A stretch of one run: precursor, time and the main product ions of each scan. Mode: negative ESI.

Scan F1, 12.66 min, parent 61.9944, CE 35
60.9911:100%  61.9863:44%

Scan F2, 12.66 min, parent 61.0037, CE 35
60.9910:100%

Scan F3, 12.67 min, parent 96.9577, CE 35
96.9578:100%  79.9551:4%  78.9567:2%

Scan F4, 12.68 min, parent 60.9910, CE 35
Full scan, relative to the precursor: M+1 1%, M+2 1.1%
60.9911:100%

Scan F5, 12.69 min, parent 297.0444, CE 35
149.0070:100%  297.0445:98%  264.9821:55%
281.0135:29%  265.9826:9%  150.0068:8%
282.9923:8%  223.0261:5%  282.0131:5%
74.9882:4%

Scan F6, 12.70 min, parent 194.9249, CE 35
96.9578:100%

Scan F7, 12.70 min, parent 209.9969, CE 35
112.9349:100%  68.9936:96%  166.9915:57%
166.0514:48%  142.9899:22%  121.0275:22%
170.9846:15%  104.9932:12%  96.9575:11%
169.0184:11%

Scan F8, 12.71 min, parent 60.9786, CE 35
60.9911:100%

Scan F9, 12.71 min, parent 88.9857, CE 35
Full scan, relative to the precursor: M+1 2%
60.9911:100%  88.9857:69%

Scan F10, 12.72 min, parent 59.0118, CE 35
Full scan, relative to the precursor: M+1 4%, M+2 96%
59.0118:100%  57.9736:1%

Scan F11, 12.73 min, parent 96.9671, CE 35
79.9551:100%  78.9568:89%

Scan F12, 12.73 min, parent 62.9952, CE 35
61.9863:100%  62.9953:9%

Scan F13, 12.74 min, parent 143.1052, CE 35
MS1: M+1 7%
143.1053:100%  99.9236:9%  78.9977:3%
99.0429:2%  83.0116:1%  85.8712:1%
53.9509:1%

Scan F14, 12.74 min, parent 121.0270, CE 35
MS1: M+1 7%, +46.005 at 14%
93.0323:100%  121.0271:41%  94.0356:6%

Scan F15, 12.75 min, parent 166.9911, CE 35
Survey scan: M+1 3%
68.9936:100%  166.9909:6%

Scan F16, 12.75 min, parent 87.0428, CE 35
87.0429:100%  81.6954:1%

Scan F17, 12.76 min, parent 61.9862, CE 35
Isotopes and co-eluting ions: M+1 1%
60.9911:100%  61.9863:53%

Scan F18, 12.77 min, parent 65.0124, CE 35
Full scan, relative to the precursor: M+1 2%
65.0124:100%  64.0046:1%  63.9905:1%

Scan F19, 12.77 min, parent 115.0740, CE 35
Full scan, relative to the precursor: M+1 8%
115.0741:100%  83.0116:23%  71.0117:17%
59.0118:1%  84.0148:1%

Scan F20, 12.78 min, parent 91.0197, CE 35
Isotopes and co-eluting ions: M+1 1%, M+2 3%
74.9885:100%  91.0197:29%  75.9600:5%
59.9652:5%  75.9881:4%

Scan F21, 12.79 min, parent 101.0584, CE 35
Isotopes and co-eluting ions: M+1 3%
101.0584:100%  56.9937:6%  60.9909:2%

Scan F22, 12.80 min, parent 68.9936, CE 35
68.9936:100%  60.9790:1%

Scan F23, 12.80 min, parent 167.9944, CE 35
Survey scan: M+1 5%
68.9936:100%  69.9969:3%

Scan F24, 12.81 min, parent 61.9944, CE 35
60.9911:100%  61.9863:48%

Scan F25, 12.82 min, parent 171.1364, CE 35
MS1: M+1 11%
171.1365:100%  127.0740:7%  99.9236:5%
78.9567:2%  128.0773:1%  115.9181:1%

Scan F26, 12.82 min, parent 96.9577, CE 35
96.9578:100%  78.9568:17%  79.9551:4%

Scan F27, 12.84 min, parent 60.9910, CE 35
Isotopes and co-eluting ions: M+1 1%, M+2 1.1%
60.9911:100%

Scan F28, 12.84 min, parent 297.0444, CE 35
297.0447:100%  149.0071:98%  264.9823:58%
281.0135:30%  282.9923:11%  265.9827:9%
150.0063:7%  282.0136:6%  223.0263:4%
74.9885:4%

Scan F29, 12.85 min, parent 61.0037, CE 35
60.9911:100%

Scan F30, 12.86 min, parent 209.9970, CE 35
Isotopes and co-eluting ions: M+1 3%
112.9348:100%  68.9935:51%  166.0526:51%
121.0273:22%  166.9918:21%  104.9934:14%
130.9644:12%  64.0749:11%  179.0109:11%

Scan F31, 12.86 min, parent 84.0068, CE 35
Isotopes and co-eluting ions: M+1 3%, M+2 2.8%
55.1289:100%  81.4182:95%  54.3410:92%
60.7634:88%  50.8682:73%

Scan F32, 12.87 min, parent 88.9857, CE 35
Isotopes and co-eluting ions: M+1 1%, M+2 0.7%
60.9911:100%  88.9857:66%

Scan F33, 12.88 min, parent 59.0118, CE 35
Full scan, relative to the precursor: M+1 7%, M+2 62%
59.0118:100%  57.9737:1%

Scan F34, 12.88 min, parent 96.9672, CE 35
78.9568:100%  79.9551:7%

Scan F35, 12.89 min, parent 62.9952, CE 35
61.9863:100%  62.9953:8%

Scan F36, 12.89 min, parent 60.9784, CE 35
60.9911:100%

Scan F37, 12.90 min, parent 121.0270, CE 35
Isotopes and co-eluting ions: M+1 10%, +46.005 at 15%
93.0323:100%  121.0272:43%  94.0358:5%

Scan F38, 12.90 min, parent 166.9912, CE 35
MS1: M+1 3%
68.9936:100%  166.9914:6%

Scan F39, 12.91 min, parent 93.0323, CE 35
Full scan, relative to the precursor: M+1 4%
93.0323:100%  76.9854:4%  73.0094:2%
75.9880:2%  74.9886:1%  65.0375:1%
65.0122:1%

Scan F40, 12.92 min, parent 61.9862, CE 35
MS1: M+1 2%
60.9911:100%  61.9863:39%

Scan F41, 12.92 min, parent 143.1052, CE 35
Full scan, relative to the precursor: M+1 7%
143.1053:100%  99.9234:4%  78.9978:2%
99.0427:1%  79.9549:1%  80.9936:1%
53.0085:1%  92.1224:1%  83.0114:1%
80.9144:1%

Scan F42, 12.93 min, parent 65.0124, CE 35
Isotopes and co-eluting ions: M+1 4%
65.0124:100%  64.0046:1%  63.9905:1%

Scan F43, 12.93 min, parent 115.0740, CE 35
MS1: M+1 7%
115.0740:100%  83.0116:23%  71.0117:15%
59.0116:1%  111.1232:1%  71.0480:1%
70.0755:1%

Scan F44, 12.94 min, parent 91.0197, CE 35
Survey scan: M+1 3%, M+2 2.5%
74.9886:100%  91.0198:31%  75.9599:5%
59.9653:4%  75.9882:4%

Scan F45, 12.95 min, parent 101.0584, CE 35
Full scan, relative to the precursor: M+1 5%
101.0585:100%  56.9938:7%  60.9910:3%

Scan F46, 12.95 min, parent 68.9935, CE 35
68.9936:100%  55.0705:1%

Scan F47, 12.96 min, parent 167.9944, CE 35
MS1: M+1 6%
68.9936:100%  69.9969:3%

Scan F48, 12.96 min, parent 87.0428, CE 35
87.0429:100%  63.9335:1%  53.8980:1%

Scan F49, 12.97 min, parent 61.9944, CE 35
60.9911:100%  61.9863:49%

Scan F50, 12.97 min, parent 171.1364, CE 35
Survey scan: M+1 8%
171.1365:100%  127.0740:9%  99.9235:3%
78.9566:2%  96.9577:1%

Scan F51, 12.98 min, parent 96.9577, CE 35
78.9568:100%  96.9578:91%  79.9551:3%

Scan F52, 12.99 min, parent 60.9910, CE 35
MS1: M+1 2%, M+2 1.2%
60.9911:100%

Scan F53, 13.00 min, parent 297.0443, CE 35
297.0446:100%  149.0071:98%  264.9822:54%
281.0134:32%  265.9823:10%  282.9927:10%
150.0069:7%  223.0261:6%  282.0135:6%
92.9989:4%

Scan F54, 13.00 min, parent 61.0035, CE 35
60.9911:100%

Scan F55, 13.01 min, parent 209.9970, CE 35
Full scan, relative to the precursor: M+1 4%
112.9347:100%  68.9935:94%  166.9910:69%
166.0522:53%  104.9936:18%  100.0661:17%
138.9853:15%  121.0270:15%  78.9569:13%
50.9371:10%

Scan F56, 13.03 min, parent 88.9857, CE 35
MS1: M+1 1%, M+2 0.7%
60.9910:100%  88.9857:78%  73.0091:3%

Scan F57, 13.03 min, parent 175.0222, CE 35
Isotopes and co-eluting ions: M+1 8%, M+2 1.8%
157.0118:100%  87.0429:32%  69.0324:26%
113.0221:17%  175.0223:14%  158.0151:9%
78.9568:8%  131.0325:7%

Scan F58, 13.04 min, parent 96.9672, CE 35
78.9568:100%  96.9671:20%

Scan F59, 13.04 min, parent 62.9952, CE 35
61.9863:100%  62.9953:9%

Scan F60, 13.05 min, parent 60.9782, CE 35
60.9911:100%

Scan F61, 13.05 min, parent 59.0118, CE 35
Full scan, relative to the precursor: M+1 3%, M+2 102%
59.0118:100%  57.9736:1%

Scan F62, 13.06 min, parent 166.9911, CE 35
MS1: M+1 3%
68.9936:100%  166.9911:5%

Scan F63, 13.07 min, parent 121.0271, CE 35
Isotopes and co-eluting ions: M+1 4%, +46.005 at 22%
93.0323:100%  121.0271:41%  94.0356:7%

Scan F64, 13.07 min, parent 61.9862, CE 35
61.9863:100%  58.0525:1%  51.8959:1%

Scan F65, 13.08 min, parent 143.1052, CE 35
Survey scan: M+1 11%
143.1053:100%  99.9233:6%  78.9978:1%
99.0429:1%  79.9549:1%  76.0229:1%

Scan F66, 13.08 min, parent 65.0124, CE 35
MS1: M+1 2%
65.0124:100%  64.0046:1%  63.9906:1%

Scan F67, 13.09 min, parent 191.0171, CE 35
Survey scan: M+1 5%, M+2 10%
111.0064:100%  87.0065:49%  85.0272:31%
191.0171:15%  73.0273:11%  112.0098:9%
120.0431:9%  75.0429:7%  57.0325:6%
129.0170:6%

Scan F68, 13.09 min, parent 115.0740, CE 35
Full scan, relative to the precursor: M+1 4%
115.0740:100%  83.0115:26%  71.0117:18%
59.0118:1%  84.0148:1%

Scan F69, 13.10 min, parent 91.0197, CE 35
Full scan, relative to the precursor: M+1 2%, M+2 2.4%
74.9886:100%  91.0198:31%  75.9600:5%
59.9653:5%  75.9881:4%

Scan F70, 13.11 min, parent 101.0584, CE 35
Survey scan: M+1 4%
101.0585:100%  56.9939:7%  60.9909:2%
68.0134:1%

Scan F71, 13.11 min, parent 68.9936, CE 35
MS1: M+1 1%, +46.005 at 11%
68.9936:100%  68.0120:1%

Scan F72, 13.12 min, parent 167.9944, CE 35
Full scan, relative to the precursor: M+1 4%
68.9936:100%

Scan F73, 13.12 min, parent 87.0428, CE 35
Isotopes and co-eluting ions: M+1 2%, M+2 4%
87.0429:100%  73.8975:1%  68.0166:1%

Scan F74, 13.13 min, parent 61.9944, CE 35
60.9911:100%  61.9863:53%

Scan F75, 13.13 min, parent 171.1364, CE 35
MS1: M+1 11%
171.1364:100%  127.0741:8%  99.9235:2%
78.9566:1%  96.9574:1%  115.9178:1%

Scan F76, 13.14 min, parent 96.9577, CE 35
78.9568:100%  96.9578:56%

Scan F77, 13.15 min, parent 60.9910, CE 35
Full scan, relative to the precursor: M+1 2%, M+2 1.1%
60.9911:100%

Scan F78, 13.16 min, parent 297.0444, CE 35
297.0444:100%  149.0070:100%  264.9820:56%
281.0134:27%  265.9823:12%  282.9925:9%
150.0066:7%  223.0262:5%  282.0145:4%
74.9885:4%

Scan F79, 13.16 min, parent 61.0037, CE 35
60.9911:100%

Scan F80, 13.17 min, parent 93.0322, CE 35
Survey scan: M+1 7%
93.0322:100%  76.9854:3%  73.0094:2%
75.9880:2%  74.9885:1%  65.0374:1%
65.0123:1%  77.9567:1%

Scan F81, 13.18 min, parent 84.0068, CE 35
65.3904:100%  51.0131:73%  50.5974:67%

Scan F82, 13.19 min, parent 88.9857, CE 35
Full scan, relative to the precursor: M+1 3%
60.9910:100%  88.9857:65%

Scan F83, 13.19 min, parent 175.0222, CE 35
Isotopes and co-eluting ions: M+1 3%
157.0117:100%  87.0428:31%  69.0324:27%
113.0220:20%  175.0224:11%  158.0151:11%
78.9568:9%  131.0325:8%  71.0117:3%

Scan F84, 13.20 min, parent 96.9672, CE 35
78.9568:100%  96.9673:19%

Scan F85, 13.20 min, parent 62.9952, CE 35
61.9863:100%  62.9952:8%

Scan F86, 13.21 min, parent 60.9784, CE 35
60.9911:100%

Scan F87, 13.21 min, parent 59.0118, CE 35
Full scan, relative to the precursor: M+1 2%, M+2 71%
59.0118:100%  57.9736:1%

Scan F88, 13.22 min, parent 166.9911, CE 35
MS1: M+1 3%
68.9936:100%  166.9911:7%

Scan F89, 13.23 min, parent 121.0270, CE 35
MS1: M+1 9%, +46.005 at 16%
93.0323:100%  121.0271:40%  94.0356:6%

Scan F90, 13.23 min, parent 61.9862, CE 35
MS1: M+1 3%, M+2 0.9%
60.9910:100%  61.9863:56%

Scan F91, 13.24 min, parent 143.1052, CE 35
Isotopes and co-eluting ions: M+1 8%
143.1053:100%  99.9233:5%  78.9977:2%
99.0426:1%  79.9550:1%  141.1255:1%
83.0114:1%  68.9959:1%  65.9960:1%
71.0482:1%

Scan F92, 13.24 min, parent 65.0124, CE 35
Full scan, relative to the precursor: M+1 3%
65.0124:100%  64.0046:1%  63.9905:1%

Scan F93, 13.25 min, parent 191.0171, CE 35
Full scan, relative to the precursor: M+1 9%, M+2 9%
111.0064:100%  87.0064:47%  85.0272:31%
191.0171:15%  112.0097:8%  129.0170:6%
73.0274:5%  120.0431:4%  57.0326:4%
173.0065:3%

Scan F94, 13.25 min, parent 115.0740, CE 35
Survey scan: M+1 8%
115.0741:100%  83.0116:23%  71.0117:16%
59.0117:3%  71.0478:1%  99.9240:1%

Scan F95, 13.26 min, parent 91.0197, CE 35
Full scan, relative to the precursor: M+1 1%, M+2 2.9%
74.9886:100%  91.0198:26%  75.9600:5%
59.9653:5%  75.9881:4%

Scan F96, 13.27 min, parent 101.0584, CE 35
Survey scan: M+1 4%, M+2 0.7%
101.0585:100%  56.9938:7%  60.9911:2%

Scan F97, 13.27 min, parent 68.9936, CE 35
68.9936:100%

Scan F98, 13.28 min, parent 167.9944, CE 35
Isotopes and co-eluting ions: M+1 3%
68.9936:100%  69.9969:3%

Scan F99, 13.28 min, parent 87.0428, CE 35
87.0429:100%  87.0064:2%  85.9974:1%

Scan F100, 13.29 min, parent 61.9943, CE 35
60.9911:100%  61.9863:48%

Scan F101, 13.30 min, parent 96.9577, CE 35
78.9568:100%  96.9578:50%

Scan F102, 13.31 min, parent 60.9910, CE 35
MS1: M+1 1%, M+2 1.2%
60.9910:100%

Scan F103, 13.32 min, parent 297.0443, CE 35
149.0070:100%  297.0445:83%  264.9820:49%
281.0134:26%  265.9824:10%  282.9929:9%
150.0069:7%  282.0147:6%  223.0259:5%
128.0329:3%

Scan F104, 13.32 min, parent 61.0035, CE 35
60.9911:100%

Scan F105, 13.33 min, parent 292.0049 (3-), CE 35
134.0448:100%  79.9551:81%  78.9568:77%
96.9672:36%  230.9840:20%  232.9814:17%
158.9229:17%  252.9884:12%  176.9328:12%
96.9579:10%

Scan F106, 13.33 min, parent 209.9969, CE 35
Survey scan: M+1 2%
68.9936:100%  166.9911:60%  112.9347:54%
104.9934:30%  170.9847:25%  121.0272:24%
138.9849:24%  166.0529:21%  137.1623:12%
144.1138:12%

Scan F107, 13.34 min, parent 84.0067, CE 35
57.0325:100%  74.0437:91%  55.0171:91%

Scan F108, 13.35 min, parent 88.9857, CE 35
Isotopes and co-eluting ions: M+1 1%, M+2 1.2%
60.9910:100%  88.9857:63%  59.0119:3%

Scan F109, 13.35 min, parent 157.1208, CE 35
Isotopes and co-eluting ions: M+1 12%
157.1208:100%  90.9688:3%  97.0633:1%
69.0322:1%  113.0584:1%

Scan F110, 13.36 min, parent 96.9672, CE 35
78.9568:100%  96.9674:18%

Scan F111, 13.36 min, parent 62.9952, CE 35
61.9863:100%  62.9952:8%

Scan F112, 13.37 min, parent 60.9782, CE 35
60.9910:100%

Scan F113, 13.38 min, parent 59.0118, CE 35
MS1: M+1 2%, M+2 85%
59.0118:100%  57.9737:1%

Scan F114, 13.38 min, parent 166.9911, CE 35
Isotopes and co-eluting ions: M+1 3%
68.9936:100%  166.9912:6%

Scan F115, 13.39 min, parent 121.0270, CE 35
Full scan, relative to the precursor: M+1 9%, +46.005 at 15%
93.0323:100%  121.0271:38%  94.0356:7%

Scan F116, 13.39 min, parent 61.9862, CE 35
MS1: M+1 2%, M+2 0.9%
61.9863:100%  60.3826:2%

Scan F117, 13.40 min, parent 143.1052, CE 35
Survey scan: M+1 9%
143.1053:100%  99.9236:5%  78.9976:3%
79.9548:1%  83.0116:1%  99.0428:1%

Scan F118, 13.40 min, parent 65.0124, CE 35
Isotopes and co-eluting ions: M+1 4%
65.0124:100%  64.0046:1%  63.9905:1%

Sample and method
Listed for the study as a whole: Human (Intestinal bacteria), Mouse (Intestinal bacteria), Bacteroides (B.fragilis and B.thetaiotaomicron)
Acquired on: Thermo Q-Exactive HF
Method: HILIC-HRMS
Treatment: 13C-labelled inulin tracer
Time: 24 h
Material: microbial cells
Title: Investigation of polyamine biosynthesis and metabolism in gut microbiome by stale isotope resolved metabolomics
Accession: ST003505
